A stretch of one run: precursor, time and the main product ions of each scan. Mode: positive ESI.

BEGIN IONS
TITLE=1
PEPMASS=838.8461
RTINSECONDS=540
146.9822 59
158.9623 215
184.0731 127
200.9497 158
216.9232 59
226.8728 55
226.9495 999
294.9381 96
362.8714 55
362.9273 234
370.8926 52
430.9114 301
652.5707 57
654.6155 57
END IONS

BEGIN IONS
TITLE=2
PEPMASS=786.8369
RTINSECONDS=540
135.0028 63
158.9629 124
174.9539 77
184.0726 999
185.0720 103
200.9496 295
216.9187 41
226.9504 272
242.9434 108
252.8786 62
310.9276 242
336.9278 50
378.9148 139
446.8896 42
END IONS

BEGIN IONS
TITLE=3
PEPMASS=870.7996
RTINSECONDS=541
158.9662 202
184.0766 167
200.9521 384
226.8952 66
226.9512 999
270.9770 134
326.8918 159
336.9241 197
362.9261 143
378.9234 67
394.8892 124
430.9084 118
464.8604 75
520.8487 55
END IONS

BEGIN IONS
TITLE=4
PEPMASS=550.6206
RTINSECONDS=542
216.9248 31
218.9245 23
296.3531 31
298.3462 62
550.6242 999
END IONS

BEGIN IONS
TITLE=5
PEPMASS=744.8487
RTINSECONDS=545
134.9988 63
158.9636 122
184.0698 52
200.9522 999
216.9282 49
226.9482 210
270.9804 56
336.9251 190
404.9061 117
742.5144 41
END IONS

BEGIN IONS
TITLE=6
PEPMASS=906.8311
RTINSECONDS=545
158.9639 204
176.0656 52
200.9484 184
216.9157 69
226.9515 999
294.9397 116
298.0334 74
336.9290 127
362.9248 435
430.9142 203
446.8894 56
514.8990 57
566.8970 45
640.8334 71
END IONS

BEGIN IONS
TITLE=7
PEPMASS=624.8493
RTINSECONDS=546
200.9536 58
216.9261 109
226.9473 102
393.9729 55
477.9905 75
540.0069 169
558.0211 47
621.9057 46
622.0304 999
622.9648 45
623.0331 227
END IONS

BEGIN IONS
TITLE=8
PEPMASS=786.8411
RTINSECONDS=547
158.9601 183
174.9532 245
184.0717 999
185.0769 116
200.9562 351
216.9160 161
226.9487 353
243.9457 114
244.9830 174
310.9317 264
320.8669 105
326.8976 113
378.9124 200
514.8826 126
END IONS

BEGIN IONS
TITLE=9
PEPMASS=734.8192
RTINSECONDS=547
135.0036 82
158.9498 173
158.9683 263
184.0678 137
200.9189 129
200.9517 802
216.9296 83
218.9249 90
226.9521 999
227.9477 155
294.9395 90
362.9225 108
420.8853 77
488.7732 80
END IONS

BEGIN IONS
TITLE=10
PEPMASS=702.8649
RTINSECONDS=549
158.9630 172
200.9529 123
226.9505 999
227.9552 72
294.9314 73
362.9178 151
430.8422 46
END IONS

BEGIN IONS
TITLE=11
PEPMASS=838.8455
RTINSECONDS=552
158.9668 87
184.0316 43
184.0763 71
200.9532 103
226.9005 49
226.9522 999
294.9393 102
362.8842 62
362.9274 226
430.8959 82
498.8988 46
652.6045 52
835.6159 43
836.6368 47
END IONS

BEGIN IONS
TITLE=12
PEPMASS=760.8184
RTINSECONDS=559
158.9663 184
184.0527 90
184.0727 127
200.9501 304
216.9191 502
218.9121 60
226.9490 999
284.9027 81
294.9455 101
336.9132 77
352.8804 94
352.9046 158
362.9217 76
420.8791 77
END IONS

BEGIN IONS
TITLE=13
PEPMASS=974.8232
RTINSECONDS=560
158.9620 101
200.9412 80
226.9503 999
227.9642 56
294.9379 196
310.9127 68
336.9297 71
362.9235 274
394.8791 55
430.8633 53
430.9130 445
472.9087 75
498.3997 65
700.7935 53
END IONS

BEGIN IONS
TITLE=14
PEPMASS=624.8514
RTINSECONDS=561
158.9659 65
200.9525 59
216.9174 85
218.9214 69
226.9546 191
340.3595 50
393.9696 50
413.9685 54
477.9850 98
539.9985 145
621.8707 53
621.9132 62
622.0283 999
623.0326 178
END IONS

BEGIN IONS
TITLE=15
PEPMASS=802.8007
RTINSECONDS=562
134.9980 82
158.9608 175
184.0799 85
200.9501 378
216.9315 84
226.9513 999
258.8960 102
270.9741 171
326.8965 90
336.9321 159
362.9266 153
404.8998 67
430.8932 112
556.8107 80
END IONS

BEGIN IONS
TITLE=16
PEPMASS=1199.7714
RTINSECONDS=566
158.9573 25
200.9493 28
226.9512 131
270.9766 19
352.8943 20
362.9320 34
420.8836 26
430.9156 55
498.9215 21
590.8378 19
760.8306 19
1197.6123 33
1197.7474 75
1199.7720 999
END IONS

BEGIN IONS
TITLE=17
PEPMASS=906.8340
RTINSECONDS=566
158.9634 169
200.9506 188
216.9076 44
226.9512 999
227.9600 95
294.9305 77
362.9198 245
363.9255 49
379.9299 44
428.8358 60
430.9111 290
434.8807 45
498.8592 44
498.8925 72
END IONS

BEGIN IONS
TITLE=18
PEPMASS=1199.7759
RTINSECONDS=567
226.9493 17
420.8560 7
447.0917 8
498.9072 6
634.8469 6
724.7833 7
842.4523 7
1197.5741 8
1197.6271 7
1197.6835 13
1197.7566 30
1199.7755 999
END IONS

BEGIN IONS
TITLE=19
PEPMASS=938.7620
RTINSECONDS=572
134.9968 90
158.9637 228
200.9458 261
226.9028 107
226.9527 999
227.9577 92
270.9739 131
326.8976 123
336.9283 167
362.9252 198
394.8933 116
430.9153 194
462.8834 115
530.8571 95
END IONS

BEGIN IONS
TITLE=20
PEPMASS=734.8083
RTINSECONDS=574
158.9632 286
200.9469 212
226.9509 999
227.9578 53
258.9081 61
270.9805 125
294.9400 155
336.9308 62
362.9246 59
394.8591 54
422.8936 55
430.9091 49
462.8570 63
663.4933 52
END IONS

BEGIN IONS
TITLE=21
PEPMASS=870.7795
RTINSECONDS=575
134.0143 45
158.9667 145
200.9506 179
216.9305 49
226.9500 999
270.9812 95
294.9426 65
325.2021 83
336.9138 125
362.9241 97
394.8911 88
430.9112 177
462.8820 44
472.8947 49
END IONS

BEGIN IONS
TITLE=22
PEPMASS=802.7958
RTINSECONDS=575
158.9655 350
184.0726 51
191.0091 55
200.9488 298
216.9224 91
226.9516 999
258.9145 45
270.9774 115
326.9006 76
336.9222 166
362.9239 192
394.8900 91
404.9031 56
430.8960 92
END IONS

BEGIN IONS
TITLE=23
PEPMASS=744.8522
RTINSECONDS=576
132.9866 44
135.0013 85
158.9693 85
184.0688 40
200.9517 999
226.9527 174
270.9747 73
336.9279 383
404.9087 65
END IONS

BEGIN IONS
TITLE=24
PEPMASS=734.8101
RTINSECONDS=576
135.0001 114
158.9662 242
176.0559 54
183.1006 55
191.0625 57
200.9523 528
226.9492 999
270.9690 107
294.9348 55
324.8892 54
326.8935 55
336.9405 56
362.9200 102
420.8940 56
END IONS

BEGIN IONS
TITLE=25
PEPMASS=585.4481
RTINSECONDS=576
158.9649 176
175.0732 62
176.0656 73
176.9308 67
200.9514 164
216.9142 69
218.0853 61
226.9521 209
243.9422 83
244.9746 131
252.8742 101
529.3983 82
530.3632 75
585.4542 999
END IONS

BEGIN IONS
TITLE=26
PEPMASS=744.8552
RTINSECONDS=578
135.0031 78
158.9642 77
200.9532 999
201.9500 45
216.9238 63
226.9546 348
268.9411 64
270.9825 102
336.9241 351
404.8985 65
404.9185 81
END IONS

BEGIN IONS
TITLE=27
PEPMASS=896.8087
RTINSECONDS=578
158.9649 182
200.9568 201
216.9242 210
218.9247 104
226.9518 999
270.9796 92
294.9419 95
352.8945 196
354.8938 156
362.9261 213
378.9015 81
420.8312 72
420.8833 263
430.9101 117
END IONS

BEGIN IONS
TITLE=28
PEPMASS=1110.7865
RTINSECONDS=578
158.9726 93
200.9329 67
216.9160 93
226.9520 999
227.9575 64
294.9383 234
336.9329 59
362.9189 291
430.9099 342
498.9146 235
566.8171 83
566.8769 127
634.8539 90
702.8716 88
END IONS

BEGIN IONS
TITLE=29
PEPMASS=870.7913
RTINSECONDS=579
158.9627 191
200.9524 173
216.9226 79
226.9501 999
227.9552 104
270.9700 62
294.9430 59
326.8994 90
336.9246 112
362.9246 155
394.8713 65
404.9314 50
430.9141 196
498.8893 53
END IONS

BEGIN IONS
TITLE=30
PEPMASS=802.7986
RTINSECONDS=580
158.9610 247
200.9496 168
216.9182 47
218.9243 67
226.9527 999
270.9722 76
294.9316 70
326.9357 57
336.9246 94
352.9087 48
362.9300 130
392.8749 82
394.8643 67
430.9157 189
END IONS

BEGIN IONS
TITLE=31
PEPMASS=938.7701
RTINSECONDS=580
158.9628 122
200.9526 314
226.9296 308
226.9545 999
227.9552 105
270.9764 118
294.9282 122
326.9002 79
336.9102 83
336.9272 95
362.9264 294
394.8869 133
430.9177 301
462.8753 164
END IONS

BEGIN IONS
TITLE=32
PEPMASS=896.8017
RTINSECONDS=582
158.9647 122
200.9563 81
216.8886 72
216.9230 236
218.9142 111
226.9533 999
270.9820 64
294.9399 72
336.9385 106
352.8683 91
352.9019 228
362.9172 155
420.8839 150
430.9155 104
END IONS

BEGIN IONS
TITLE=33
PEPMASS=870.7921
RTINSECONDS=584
158.9621 176
184.0732 100
200.9526 210
216.9229 127
226.9503 999
270.9806 86
294.9419 147
336.9211 122
362.8811 111
362.9250 253
394.8815 104
404.9028 111
430.8975 133
462.8809 82
END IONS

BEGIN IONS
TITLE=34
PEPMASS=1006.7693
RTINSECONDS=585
158.9663 116
200.9512 229
216.9213 91
226.9529 999
243.9450 81
270.9834 80
294.9413 121
336.9173 109
352.8913 120
362.9247 335
394.8831 110
430.9148 148
498.8919 115
666.8439 86
END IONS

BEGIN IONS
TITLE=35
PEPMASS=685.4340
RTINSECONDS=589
685.4345 999
END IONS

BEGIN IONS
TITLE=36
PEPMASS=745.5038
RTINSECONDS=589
158.9676 54
184.0705 76
200.9507 999
226.9520 98
242.9374 53
270.9668 88
271.9546 58
336.9272 266
404.9126 111
685.4316 283
686.4232 150
687.4416 115
704.4174 55
743.3637 68
END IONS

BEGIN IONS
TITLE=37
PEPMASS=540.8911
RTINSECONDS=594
135.0013 377
158.9624 140
184.8958 62
200.9498 999
201.9568 101
204.0155 79
226.9448 86
270.9780 125
282.2811 168
283.2549 79
284.3123 74
299.2998 105
311.2976 102
336.9110 77
END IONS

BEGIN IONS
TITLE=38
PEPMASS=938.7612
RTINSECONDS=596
158.9610 194
200.9411 106
226.9124 159
226.9493 999
270.9619 102
278.1952 121
294.9466 178
326.8991 95
336.9282 123
362.9288 430
394.8612 93
394.8844 143
430.9103 218
462.8729 94
END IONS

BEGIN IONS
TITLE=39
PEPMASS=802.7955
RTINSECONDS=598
134.9998 65
158.9638 196
184.0735 63
200.9492 162
216.9259 51
226.9030 56
226.9516 999
227.9452 57
243.9466 65
270.9830 80
336.9212 50
362.9324 149
394.8749 54
430.9233 54
END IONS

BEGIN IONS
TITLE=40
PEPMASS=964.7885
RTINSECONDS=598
158.9661 136
200.9513 164
216.9200 184
226.9516 999
270.9792 92
294.9403 89
336.9308 159
352.8927 375
362.9084 180
420.8881 289
422.8857 97
430.9112 99
488.8671 95
556.8741 120
END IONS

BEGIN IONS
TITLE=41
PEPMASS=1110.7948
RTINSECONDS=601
158.9661 278
226.9109 83
226.9507 999
294.9433 101
336.9250 79
362.9250 494
430.9134 657
431.9271 75
498.8966 347
566.8820 371
634.8547 152
685.4207 73
702.8453 156
770.8502 130
END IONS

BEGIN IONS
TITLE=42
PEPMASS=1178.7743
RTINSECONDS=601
158.9636 113
218.9174 72
226.9510 999
270.9870 72
294.9359 177
362.9250 212
430.8477 140
430.9096 565
498.9008 274
566.8832 204
634.8276 112
634.8839 149
685.4373 73
770.8564 194
END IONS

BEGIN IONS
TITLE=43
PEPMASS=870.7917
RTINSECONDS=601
158.9628 80
200.9525 293
216.9241 91
226.9500 999
227.9545 60
270.9817 107
294.9358 115
336.9229 73
362.9268 251
394.8779 58
396.8832 88
430.8874 74
430.9191 125
498.9041 116
END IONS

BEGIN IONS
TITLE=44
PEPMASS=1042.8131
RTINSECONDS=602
158.9678 110
200.9505 47
226.9532 999
294.9404 171
336.9237 58
362.9308 289
430.9124 519
431.9035 44
472.8895 43
498.9070 190
566.8822 109
634.8434 70
634.8693 111
702.8740 45
END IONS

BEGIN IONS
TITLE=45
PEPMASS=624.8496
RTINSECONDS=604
158.9629 104
200.9589 45
216.9195 307
218.9107 52
226.9512 310
475.9721 51
477.9928 58
540.0060 152
541.0136 60
622.0306 999
623.0236 163
END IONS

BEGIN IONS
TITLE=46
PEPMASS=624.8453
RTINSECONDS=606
158.9634 114
200.9529 97
216.9205 161
218.9205 85
226.9497 382
329.9546 50
340.3630 40
415.9792 85
477.9808 82
539.9540 75
540.0040 214
558.0146 70
622.0318 999
623.0296 195
END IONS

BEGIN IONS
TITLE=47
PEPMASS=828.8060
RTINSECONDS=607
158.9629 170
200.9529 160
216.9189 473
218.9195 208
226.9469 999
270.9757 81
294.9379 119
336.9217 75
352.8940 316
354.8690 76
354.9016 73
362.9331 97
420.8850 138
430.9027 74
END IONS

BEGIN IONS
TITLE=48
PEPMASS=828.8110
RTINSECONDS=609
158.9616 261
162.0385 58
200.9518 73
216.9236 435
218.9192 147
226.9507 999
264.2528 62
270.9787 99
284.9041 70
336.9254 61
352.8990 112
362.9243 163
420.8859 179
421.9026 61
END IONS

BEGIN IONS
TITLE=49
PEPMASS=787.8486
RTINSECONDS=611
158.9647 202
175.0291 57
184.0715 113
200.9466 149
216.9174 79
226.9506 999
243.9336 105
244.9811 111
310.9331 141
336.9261 68
362.9347 71
378.9008 95
380.9565 67
430.8965 74
END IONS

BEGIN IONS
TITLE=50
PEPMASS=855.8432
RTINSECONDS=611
158.9673 151
176.0650 67
200.9560 154
216.9176 78
226.9518 999
227.9492 77
243.9453 132
244.9859 91
310.9273 125
311.0090 61
311.9292 75
362.9303 140
378.9120 96
430.9187 141
END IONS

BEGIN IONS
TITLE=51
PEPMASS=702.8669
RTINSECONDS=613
158.9640 273
226.9511 999
362.9283 114
430.9148 44
END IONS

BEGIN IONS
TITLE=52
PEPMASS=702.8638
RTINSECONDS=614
158.9630 282
226.9515 999
227.9582 60
294.9379 44
362.9232 104
END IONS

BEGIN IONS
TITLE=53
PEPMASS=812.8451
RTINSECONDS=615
135.0067 91
158.9691 195
184.0747 280
200.9536 999
216.9172 80
226.9535 630
264.2708 86
268.9420 100
270.9754 293
336.9244 374
362.9308 86
404.9172 191
447.9016 79
472.9085 107
END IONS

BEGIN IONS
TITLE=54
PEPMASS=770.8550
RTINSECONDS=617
158.9640 161
226.9507 999
227.9578 49
294.9366 73
362.9205 111
430.9138 48
END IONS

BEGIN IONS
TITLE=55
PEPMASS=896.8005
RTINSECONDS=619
158.9617 367
200.9541 180
216.9230 280
218.9274 96
226.9509 999
336.9307 154
352.8987 233
354.8770 187
362.9263 306
404.9103 117
420.8425 112
420.8895 240
422.8711 96
430.9162 121
END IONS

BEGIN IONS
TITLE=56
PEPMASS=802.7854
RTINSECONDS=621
134.9986 73
158.9627 210
200.9526 147
216.9262 80
226.9485 999
270.9742 82
294.9310 58
296.9892 56
326.8995 59
352.8853 56
362.9331 213
394.8870 49
396.8913 49
430.9153 80
END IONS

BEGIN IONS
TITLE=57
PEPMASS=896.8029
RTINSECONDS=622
158.9614 149
216.8974 70
216.9234 226
226.9513 999
243.9413 67
294.9416 63
336.9055 67
352.8564 74
352.8918 176
354.8890 75
362.9146 129
420.8828 241
430.9276 149
488.8777 116
END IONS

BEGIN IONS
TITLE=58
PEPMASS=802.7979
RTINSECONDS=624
158.9602 118
184.0728 48
200.9543 299
216.9198 41
226.9513 999
227.9561 113
255.9332 41
260.9427 50
270.9787 89
294.9412 106
362.9287 204
430.8954 59
430.9297 64
498.8889 43
END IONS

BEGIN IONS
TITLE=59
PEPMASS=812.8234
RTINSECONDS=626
135.0063 152
184.0742 259
200.9491 999
201.9312 92
216.9186 98
226.9519 635
243.9470 92
270.9731 320
271.9886 82
336.9240 339
362.9300 127
404.9106 152
406.9430 77
540.8962 83
END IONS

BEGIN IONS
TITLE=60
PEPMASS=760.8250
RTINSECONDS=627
135.0022 79
158.9646 298
184.0709 117
200.9067 60
200.9511 191
216.9204 514
218.9248 167
226.9509 999
294.9232 62
336.9246 106
352.8655 92
352.9034 107
404.9148 70
420.8705 88
END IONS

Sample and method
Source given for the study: animalia
Mass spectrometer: maXis
Preparation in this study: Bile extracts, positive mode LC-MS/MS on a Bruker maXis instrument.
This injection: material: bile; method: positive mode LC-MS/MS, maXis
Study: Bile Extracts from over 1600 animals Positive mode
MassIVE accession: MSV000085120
